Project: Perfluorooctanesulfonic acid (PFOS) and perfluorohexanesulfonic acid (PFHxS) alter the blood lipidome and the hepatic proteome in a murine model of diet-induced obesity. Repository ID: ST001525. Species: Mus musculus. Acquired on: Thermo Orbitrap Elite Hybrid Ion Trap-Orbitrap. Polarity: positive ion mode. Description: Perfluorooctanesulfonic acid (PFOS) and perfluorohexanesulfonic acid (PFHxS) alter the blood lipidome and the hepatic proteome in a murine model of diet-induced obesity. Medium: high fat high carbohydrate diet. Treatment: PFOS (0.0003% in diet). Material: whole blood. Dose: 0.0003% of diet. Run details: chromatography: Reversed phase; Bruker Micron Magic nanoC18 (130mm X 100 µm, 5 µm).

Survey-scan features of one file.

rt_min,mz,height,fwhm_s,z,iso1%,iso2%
47.19,523.416,1.0e3,16,-,-,-
47.19,428.705,9.6e2,59,-,-,-
47.22,708.197,2.5e3,32,-,-,-
47.22,428.744,2.1e3,25,-,-,-
47.22,428.610,2.0e3,38,-,-,-
47.22,429.566,1.7e3,33,-,-,-
47.22,428.631,1.6e3,40,-,-,-
47.22,428.597,1.6e3,35,-,-,-
47.22,354.811,1.5e3,31,-,-,-
47.22,708.205,1.4e3,23,-,-,-
47.22,354.710,1.4e3,35,-,-,-
47.22,429.637,1.3e3,25,-,-,-
47.22,355.349,9.7e2,79,-,-,-
47.22,354.613,9.5e2,27,-,-,-
47.27,354.762,1.0e3,30,-,-,-
47.34,428.563,1.2e3,46,-,-,-
47.40,354.752,1.3e3,44,-,-,-
47.40,355.500,1.2e3,41,-,-,-
47.45,354.608,8.5e2,25,-,-,-
47.59,428.476,1.1e3,22,-,-,-
47.83,429.758,1.4e3,38,-,-,-
47.83,478.997,1.3e3,27,-,-,-
47.83,355.405,1.3e3,40,-,-,-
47.90,850.249,8.9e3,34,-,-,-
47.90,1146.324,8.4e3,34,-,-,-
47.90,580.104,8.2e3,34,-,-,-
47.90,851.250,8.0e3,29,1,71,-
47.90,639.627,6.4e3,34,1,51,-
47.90,650.177,5.3e3,21,-,-,-
47.90,1072.305,4.6e3,29,1,89,62
47.90,1221.344,3.7e3,34,-,-,-
47.90,1009.237,3.4e3,38,1,48,-
47.90,980.276,3.1e3,34,-,-,-
47.90,909.237,2.8e3,34,-,-,-
47.90,1129.314,2.6e3,38,-,-,-
47.90,698.217,2.4e3,29,1,57,-
47.90,1192.300,2.2e3,25,-,-,-
47.90,971.244,2.2e3,34,-,-,-
47.90,1081.260,2.0e3,38,-,-,-
47.90,769.133,1.9e3,51,-,-,-
